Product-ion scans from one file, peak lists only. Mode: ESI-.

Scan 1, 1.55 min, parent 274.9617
59.014 <247>
92.928 <299>
116.929 <562>
150.948 <632>
170.884 <264>
192.959 <9999>
214.897 <361>
217.004 <235>

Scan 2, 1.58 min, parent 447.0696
72.009 <1323>
96.960 <2199>
118.970 <1427>
146.061 <1286>
164.072 <1357>
200.945 <4855>
201.026 <1616>
217.003 <4404>
267.075 <1870>
282.949 <3833>
283.049 <2171>
288.020 <5888>
305.046 <9999>
348.039 <6699>

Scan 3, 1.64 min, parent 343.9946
158.963 <521>
183.994 <256>
184.942 <714>
200.973 <550>
203.960 <286>
212.026 <1963>
226.976 <319>
227.984 <1472>
245.995 <1327>
256.015 <4111>
271.974 <348>
274.026 <560>
300.005 <7284>
343.995 <9999>

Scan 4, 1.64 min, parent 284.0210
96.960 <9999>
164.072 <370>
284.020 <449>

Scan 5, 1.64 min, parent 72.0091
55.001 <62>
72.009 <9999>

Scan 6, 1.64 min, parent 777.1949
164.072 <2403>
281.898 <395>
322.061 <2802>
385.443 <395>
403.074 <4118>
404.078 <4253>
427.118 <9999>
509.123 <1312>
532.177 <4118>
533.179 <3310>
549.882 <438>
591.140 <698>
614.180 <1160>
703.283 <464>

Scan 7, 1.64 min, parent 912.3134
147.045 <321>
164.072 <7011>
351.132 <9999>
538.193 <648>

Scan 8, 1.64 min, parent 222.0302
72.009 <226>
147.045 <1097>
164.072 <9999>
222.030 <3674>

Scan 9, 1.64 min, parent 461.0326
115.023 <412>
126.904 <478>
159.112 <462>
164.073 <491>
182.917 <525>
196.035 <372>
273.972 <9999>
320.663 <489>
403.074 <5122>

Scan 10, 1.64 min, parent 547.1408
115.040 <1047>
115.966 <657>
164.072 <1141>
172.881 <2499>
299.987 <1581>
323.062 <695>
359.941 <7265>
384.078 <9999>
447.672 <656>
487.047 <1440>

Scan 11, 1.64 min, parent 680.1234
136.989 <382>
147.045 <503>
164.072 <9931>
167.966 <419>
224.027 <1172>
306.003 <9779>
351.132 <2162>
402.796 <427>
440.036 <512>
493.064 <9999>
518.426 <350>
585.219 <328>
600.288 <343>
680.124 <427>

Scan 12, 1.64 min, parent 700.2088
80.049 <369>
119.012 <384>
164.072 <1278>
184.193 <380>
211.020 <434>
272.814 <390>
333.331 <432>
348.070 <9999>
351.133 <1072>
386.357 <446>
488.984 <388>

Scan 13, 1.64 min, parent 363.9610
164.072 <4108>
176.901 <9999>
200.074 <284>
200.956 <263>
206.013 <416>
222.031 <2954>
282.046 <1033>
283.942 <261>
306.003 <1284>
363.962 <3486>

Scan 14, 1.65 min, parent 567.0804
50.027 <976>
151.943 <1009>
159.822 <990>
164.072 <1608>
192.959 <1056>
206.261 <934>
214.153 <946>
298.016 <9999>
322.061 <1413>
364.036 <1213>
402.015 <1416>
403.075 <3725>
427.118 <2744>
484.523 <978>

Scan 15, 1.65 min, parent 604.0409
105.077 <384>
176.988 <1295>
252.887 <578>
282.046 <2619>
300.010 <400>
322.060 <834>
334.889 <732>
334.977 <3410>
366.358 <394>
381.991 <438>
411.818 <407>
440.035 <9999>
469.826 <434>
492.030 <424>

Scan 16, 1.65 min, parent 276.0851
89.024 <9999>
128.901 <360>
147.045 <556>
164.072 <5829>
184.914 <420>
276.085 <2398>

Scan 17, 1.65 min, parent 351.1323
72.009 <200>
147.045 <1039>
164.072 <9999>
351.133 <2318>

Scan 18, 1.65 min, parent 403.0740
117.938 <120>
147.045 <164>
148.956 <82>
163.943 <1033>
164.072 <513>
192.946 <181>
256.006 <157>
311.012 <543>
312.020 <991>
403.075 <9999>

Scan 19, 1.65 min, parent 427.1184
72.009 <300>
147.045 <1226>
154.977 <202>
164.072 <5683>
187.988 <282>
200.983 <345>
335.056 <186>
336.064 <267>
427.119 <9999>

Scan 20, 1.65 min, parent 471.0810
78.959 <261>
96.960 <9999>
96.970 <1725>
147.046 <518>
149.161 <245>
164.072 <5200>
224.027 <280>
239.728 <229>
284.020 <3425>
306.003 <6342>
333.897 <236>
351.133 <983>
385.110 <282>
426.314 <296>

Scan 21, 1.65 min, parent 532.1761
72.009 <135>
147.045 <654>
154.978 <110>
164.072 <2585>
200.983 <394>
293.046 <97>
440.114 <284>
441.122 <327>
532.177 <9999>

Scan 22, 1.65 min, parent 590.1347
163.943 <483>
164.072 <390>
312.019 <387>
403.075 <9999>
532.177 <1234>

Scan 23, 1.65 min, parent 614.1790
147.045 <448>
164.072 <3195>
200.983 <352>
427.119 <9999>
532.176 <7377>

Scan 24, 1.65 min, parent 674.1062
164.072 <293>
207.922 <590>
299.986 <4416>
317.996 <710>
323.064 <379>
376.983 <281>
405.071 <807>
427.119 <350>
428.122 <467>
469.043 <289>
487.047 <9999>
674.106 <954>

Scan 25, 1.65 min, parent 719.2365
147.045 <229>
164.072 <1163>
532.177 <9999>

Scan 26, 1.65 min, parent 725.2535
147.045 <620>
164.072 <9560>
351.133 <9999>
538.194 <206>

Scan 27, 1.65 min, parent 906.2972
164.072 <865>
532.177 <9999>
719.236 <660>

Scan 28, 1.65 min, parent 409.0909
129.972 <403>
155.952 <1379>
161.963 <218>
164.072 <4343>
199.941 <1161>
222.030 <9999>
245.896 <202>
277.041 <247>
351.131 <225>

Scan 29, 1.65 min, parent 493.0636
147.045 <413>
164.072 <9999>
224.027 <263>
306.003 <9926>
351.132 <1197>
411.140 <259>
493.064 <5278>

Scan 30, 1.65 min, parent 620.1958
147.045 <419>
164.072 <9999>
246.075 <950>
351.132 <7392>

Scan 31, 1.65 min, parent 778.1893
81.988 <383>
164.072 <2671>
238.969 <428>
269.285 <395>
322.061 <3415>
403.074 <4528>
404.077 <4145>
427.118 <9999>
509.121 <713>
532.176 <5214>
533.179 <3608>
552.010 <432>
591.135 <655>
614.179 <674>

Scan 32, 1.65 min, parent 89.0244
71.014 <79>
89.024 <9999>

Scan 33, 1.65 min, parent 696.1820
164.072 <2790>
187.987 <351>
322.061 <1936>
427.118 <9999>
509.120 <526>
532.176 <4648>
614.177 <550>
615.358 <207>

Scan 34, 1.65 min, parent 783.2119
54.027 <326>
147.045 <621>
164.072 <5673>
211.997 <350>
222.030 <9999>
351.133 <4746>
409.093 <608>
428.917 <406>
721.051 <368>

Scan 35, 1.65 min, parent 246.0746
72.009 <271>
147.045 <1263>
164.072 <9999>
246.075 <692>

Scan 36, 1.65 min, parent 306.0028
72.009 <202>
147.045 <1132>
164.072 <9999>
224.027 <339>
306.003 <2922>

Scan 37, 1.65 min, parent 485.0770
164.072 <2401>
187.988 <309>
217.003 <2345>
322.061 <9999>
404.068 <476>

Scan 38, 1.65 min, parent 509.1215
147.046 <350>
164.072 <3181>
187.988 <217>
322.061 <4585>
427.119 <9999>

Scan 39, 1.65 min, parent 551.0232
94.925 <1590>
141.017 <7221>
164.072 <4968>
176.901 <5434>
178.852 <1428>
222.030 <4714>
224.027 <1616>
282.046 <9579>
306.002 <1844>
310.934 <1460>
363.962 <9999>
387.104 <4045>
396.308 <1503>
469.107 <1672>

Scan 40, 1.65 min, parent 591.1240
147.046 <466>
164.072 <3008>
217.003 <340>
322.061 <7651>
403.074 <1603>
404.078 <3498>
427.119 <9999>
509.120 <803>
533.180 <673>

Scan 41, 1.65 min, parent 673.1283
164.071 <226>
207.923 <556>
299.986 <3454>
317.996 <776>
322.061 <355>
323.063 <293>
376.984 <235>
405.072 <875>
427.119 <457>
428.121 <521>
469.046 <311>
487.047 <9999>
532.178 <246>

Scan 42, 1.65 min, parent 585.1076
79.937 <472>
90.035 <498>
134.868 <496>
164.072 <4880>
190.776 <476>
322.061 <6410>
427.119 <9999>
585.108 <5590>

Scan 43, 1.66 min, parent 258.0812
125.044 <1339>
128.064 <1243>
168.050 <2325>
176.901 <5942>
176.989 <1651>
187.868 <1108>
221.842 <2617>
232.234 <1219>
258.081 <9999>

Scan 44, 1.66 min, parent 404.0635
59.014 <292>
147.046 <346>
164.072 <3308>
187.988 <359>
217.003 <1372>
322.061 <9999>

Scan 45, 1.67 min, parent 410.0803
59.014 <440>
141.017 <1393>
147.045 <514>
155.952 <366>
164.072 <9999>
165.075 <819>
199.942 <407>
200.945 <258>
222.031 <1605>
222.992 <2079>
223.034 <1921>
246.075 <5522>

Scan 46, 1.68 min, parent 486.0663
152.918 <732>
164.072 <476>
207.923 <4104>
208.932 <274>
217.003 <211>
281.984 <250>
299.986 <9999>
317.997 <2291>
321.986 <331>
322.060 <253>
323.064 <841>
376.984 <254>
405.071 <1081>
469.049 <475>

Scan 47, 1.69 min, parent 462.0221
164.072 <1507>
192.959 <2866>
217.002 <551>
218.826 <623>
237.193 <583>
267.991 <574>
273.972 <854>
298.017 <9999>
322.061 <2167>
343.996 <781>
380.018 <892>
404.078 <1073>
452.222 <579>
455.663 <581>

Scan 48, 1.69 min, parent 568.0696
52.937 <221>
116.956 <238>
164.072 <1468>
217.003 <2849>
254.114 <277>
298.018 <430>
299.006 <407>
322.061 <9999>
404.064 <1490>

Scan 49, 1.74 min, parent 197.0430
83.025 <431>
96.960 <267>
110.036 <477>
115.040 <9999>
122.000 <298>
127.015 <250>
139.002 <318>
154.026 <1006>
154.050 <511>
154.914 <379>
165.005 <471>
176.929 <237>

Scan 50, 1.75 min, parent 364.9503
50.035 <272>
53.005 <262>
59.014 <1390>
59.979 <254>
77.890 <252>
118.969 <1800>
141.017 <438>
200.945 <9999>
282.947 <3896>
283.264 <526>
360.907 <301>

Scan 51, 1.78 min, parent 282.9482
59.014 <2566>
78.959 <313>
118.942 <349>
118.970 <496>
200.945 <9999>
282.947 <566>

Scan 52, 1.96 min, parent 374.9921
59.014 <1423>
174.993 <1033>
217.003 <9999>
374.993 <1114>

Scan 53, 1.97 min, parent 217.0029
59.014 <9672>
174.993 <4777>
217.003 <9999>

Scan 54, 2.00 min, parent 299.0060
59.014 <2068>
174.993 <1191>
217.003 <9999>

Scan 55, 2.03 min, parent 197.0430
59.014 <208>
83.025 <269>
96.960 <209>
115.040 <9999>
122.000 <373>
154.026 <1113>
154.050 <560>
154.914 <410>
154.941 <210>
165.005 <398>
169.073 <383>
176.929 <429>

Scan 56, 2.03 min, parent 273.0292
71.050 <252>
115.040 <6113>
174.993 <9999>
190.853 <312>
212.901 <483>
213.008 <859>
231.019 <227>
252.916 <2536>
254.911 <1034>
273.029 <2337>

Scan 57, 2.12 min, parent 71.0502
57.869 <256>
62.601 <289>
65.053 <267>
71.050 <9999>

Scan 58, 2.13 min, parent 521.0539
56.896 <614>
69.980 <683>
102.081 <586>
121.892 <614>
176.988 <1050>
192.958 <4235>
210.959 <859>
215.024 <969>
217.003 <4638>
275.045 <9999>
346.742 <594>
356.957 <2158>
357.047 <1651>
438.884 <709>

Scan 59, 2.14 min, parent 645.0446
59.014 <7114>
92.928 <4682>
141.017 <6254>
152.944 <8271>
176.988 <6059>
234.947 <4843>
235.030 <9286>
316.948 <6982>
317.032 <9999>
340.993 <6830>
398.946 <4326>
399.035 <5527>
421.769 <4016>
480.953 <4455>

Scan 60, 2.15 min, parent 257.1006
92.928 <259>
98.984 <347>
117.056 <9999>
174.954 <284>
196.924 <283>
214.951 <268>
257.101 <2783>
